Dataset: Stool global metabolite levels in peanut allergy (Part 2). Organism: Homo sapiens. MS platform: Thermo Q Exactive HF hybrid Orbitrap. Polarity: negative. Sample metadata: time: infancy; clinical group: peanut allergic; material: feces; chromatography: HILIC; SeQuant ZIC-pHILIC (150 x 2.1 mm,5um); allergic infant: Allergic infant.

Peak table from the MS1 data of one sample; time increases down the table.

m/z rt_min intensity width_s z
277.155 3.37 2.8e5 13 -
257.129 3.37 2.1e5 14 -
247.072 3.37 2.1e5 19 -
547.294 3.37 2.0e5 17 -
539.561 3.37 2.0e5 10 -
463.307 3.37 1.8e5 25 -
379.213 3.37 1.7e5 13 -
231.117 3.37 1.7e5 10 -
448.306 3.37 1.6e5 13 -
179.578 3.37 1.5e5 12 -
437.290 3.37 1.4e5 12 -
282.158 3.37 1.3e5 14 -
584.297 3.37 1.3e5 8 -
208.097 3.37 1.2e5 15 -
393.195 3.37 1.2e5 12 -
451.306 3.37 1.2e5 12 -
605.356 3.37 1.2e5 10 -
261.115 3.37 1.1e5 28 -
293.642 3.37 1.1e5 19 -
491.213 3.37 1.0e5 10 -
116.071 3.37 9.1e4 35 -
234.175 3.41 3.5e5 10 -
262.620 3.41 2.6e5 14 -
520.304 3.41 2.3e5 14 -
391.428 3.41 2.2e5 12 -
106.040 3.41 2.2e5 15 -
195.077 3.41 2.0e5 8 -
352.187 3.41 1.9e5 12 -
159.102 3.41 1.9e5 8 -
243.191 3.41 1.7e5 15 -
261.645 3.41 1.7e5 12 -
493.317 3.41 1.7e5 32 -
437.203 3.41 1.5e5 13 -
514.284 3.41 1.3e5 10 -
281.176 3.41 1.2e5 30 -
138.055 3.41 1.0e5 12 -
587.288 3.41 9.7e4 8 -
200.144 3.41 8.0e4 10 -
413.208 3.43 3.6e5 8 -
451.343 3.43 3.1e5 10 -
487.245 3.43 2.2e5 16 1
352.154 3.43 2.1e5 15 -
282.184 3.43 1.8e5 19 -
96.958 3.43 1.7e5 14 -
253.144 3.43 1.4e5 19 -
247.082 3.43 1.3e5 12 -
301.137 3.43 1.3e5 15 -
354.203 3.43 1.1e5 10 -
101.060 3.43 9.7e4 23 -
263.140 3.47 2.5e5 8 -
467.302 3.47 2.4e5 12 -
469.317 3.47 2.4e5 8 -
370.177 3.47 2.4e5 14 -
439.270 3.47 2.1e5 19 -
227.071 3.47 2.1e5 23 -
213.086 3.47 2.0e5 12 -
521.349 3.47 1.8e5 10 -
212.092 3.47 1.6e5 17 -
171.102 3.47 1.5e5 19 -
282.147 3.50 3.7e5 8 -
631.346 3.50 3.6e5 11 -
245.147 3.50 3.2e5 13 -
199.133 3.50 3.0e5 16 -
511.327 3.50 2.8e5 10 -
539.563 3.50 2.4e5 12 -
210.126 3.50 2.2e5 19 -
254.654 3.50 2.0e5 20 -
224.142 3.50 1.9e5 25 -
254.152 3.53 3.6e5 17 -
263.077 3.53 3.5e5 6 -
113.023 3.53 3.3e5 8 -
261.142 3.53 2.9e5 12 -
647.595 3.53 2.1e5 12 -
419.243 3.53 1.9e5 17 -
77.943 3.53 1.4e5 27 -
330.203 3.57 3.3e5 8 -
179.114 3.57 2.1e5 12 -
334.133 3.57 2.0e5 8 -
216.111 3.57 2.0e5 10 -
647.305 3.57 2.0e5 10 -
77.941 3.57 1.8e5 13 -
552.320 3.57 1.7e5 10 -
77.795 3.57 1.7e5 12 -
77.761 3.57 1.7e5 14 -
546.258 3.57 1.6e5 8 -
138.562 3.57 1.6e5 15 -
96.223 3.57 1.6e5 15 -
213.113 3.57 1.6e5 19 -
229.144 3.57 1.3e5 15 -
86.364 3.57 1.3e5 20 -
70.695 3.57 1.3e5 14 -
84.008 3.60 3.1e5 19 -
196.094 3.60 2.7e5 21 -
282.649 3.60 2.3e5 14 -
300.193 3.60 2.2e5 11 -
77.829 3.60 1.7e5 10 -
520.279 3.60 1.6e5 19 -
159.069 3.60 1.3e5 17 -
226.121 3.60 1.3e5 13 -
344.146 3.60 1.2e5 21 -
121.783 3.60 1.2e5 15 -
281.088 3.63 2.8e5 10 -
324.169 3.63 2.7e5 10 -
107.881 3.63 2.4e5 17 -
947.435 3.63 2.3e5 16 -
305.150 3.66 2.6e5 12 -
207.085 3.66 2.6e5 8 -
107.877 3.66 2.4e5 14 -
113.270 3.66 2.1e5 15 -
112.700 3.66 2.1e5 14 -
96.226 3.66 2.0e5 27 -
68.984 3.66 1.7e5 6 -
283.111 3.69 3.6e5 23 2
164.035 3.69 2.4e5 16 -
121.789 3.69 1.6e5 12 -
244.118 3.73 2.3e5 17 -
112.941 3.73 2.2e5 14 -
389.192 3.73 1.4e5 8 -
452.214 3.73 1.1e5 8 -
84.008 3.76 3.2e5 44 -
716.295 3.76 2.0e5 21 -
436.229 3.76 1.2e5 8 -
866.835 3.79 1.1e5 14 -
241.108 3.79 1.0e5 13 -
171.113 3.82 2.0e5 12 -
239.049 3.82 1.8e5 36 -
100.984 3.82 1.5e5 15 -
131.097 3.82 1.4e5 18 -
116.079 3.82 1.3e5 11 -
475.231 3.82 1.2e5 17 -
173.101 3.82 1.1e5 15 -
311.111 3.82 9.5e4 12 -
151.039 3.86 3.2e5 21 -
289.141 3.86 3.2e5 40 -
209.118 3.86 2.5e5 16 -
137.060 3.86 2.2e5 13 -
573.216 3.86 1.2e5 9 -
316.188 3.86 1.2e5 9 -
221.585 3.86 8.8e4 11 -
321.145 3.89 3.0e5 79 -
171.113 3.89 1.8e5 24 -
487.237 3.89 1.2e5 9 -
469.255 3.89 1.0e5 7 -
119.034 3.89 9.3e4 7 -
169.098 3.89 9.0e4 17 -
948.437 3.89 7.9e4 11 -
647.596 3.89 7.5e4 7 -
299.144 3.89 4.3e4 12 -
113.007 3.92 3.1e5 10 -
202.072 3.92 1.2e5 14 -
166.017 3.92 9.6e4 16 -
249.110 3.92 8.6e4 7 -
143.107 3.94 2.2e5 18 -
164.020 3.94 1.2e5 14 -
133.086 3.94 1.2e5 38 -
339.066 3.94 1.2e5 21 -
131.044 3.94 1.1e5 25 -
96.969 3.94 8.0e4 31 -
192.066 3.94 7.2e4 19 -
199.170 3.97 1.8e5 12 -
296.119 3.97 1.6e5 10 -
106.040 3.97 1.6e5 7 -
166.978 3.97 1.2e5 12 -
185.093 3.97 1.1e5 7 -
240.056 3.97 1.1e5 16 -
389.193 3.97 9.7e4 25 -
167.082 3.97 8.7e4 8 -
242.122 4.00 3.4e5 56 -
165.940 4.00 1.3e5 12 -
126.016 4.00 1.0e5 8 -
281.248 4.00 1.0e5 25 -
92.021 4.00 1.0e5 16 -
74.990 4.00 9.4e4 15 -
107.049 4.00 7.6e4 18 -
219.131 4.00 7.1e4 13 -
115.039 4.03 1.3e5 8 -
172.991 4.03 1.3e5 10 -
250.108 4.03 8.9e4 30 -
200.056 4.03 8.8e4 20 -
337.188 4.03 7.8e4 10 -
98.024 4.03 7.2e4 10 -
233.154 4.03 6.9e4 11 -
96.233 4.03 5.9e4 16 -
77.948 4.03 4.4e4 16 -
166.054 4.06 1.7e5 26 -
100.985 4.06 1.5e5 16 -
331.151 4.06 9.9e4 23 -
101.070 4.06 8.2e4 8 -
96.228 4.06 6.3e4 18 -
77.945 4.06 6.0e4 12 -
253.139 4.08 3.2e5 31 -
357.143 4.08 1.3e5 18 -
186.578 4.08 1.2e5 14 -
259.119 4.08 7.6e4 11 -
173.100 4.08 7.0e4 9 -
157.123 4.11 2.3e5 43 -
261.564 4.11 2.1e5 53 -
239.103 4.11 1.7e5 31 -
144.975 4.11 1.5e5 39 -
262.129 4.11 1.4e5 16 -
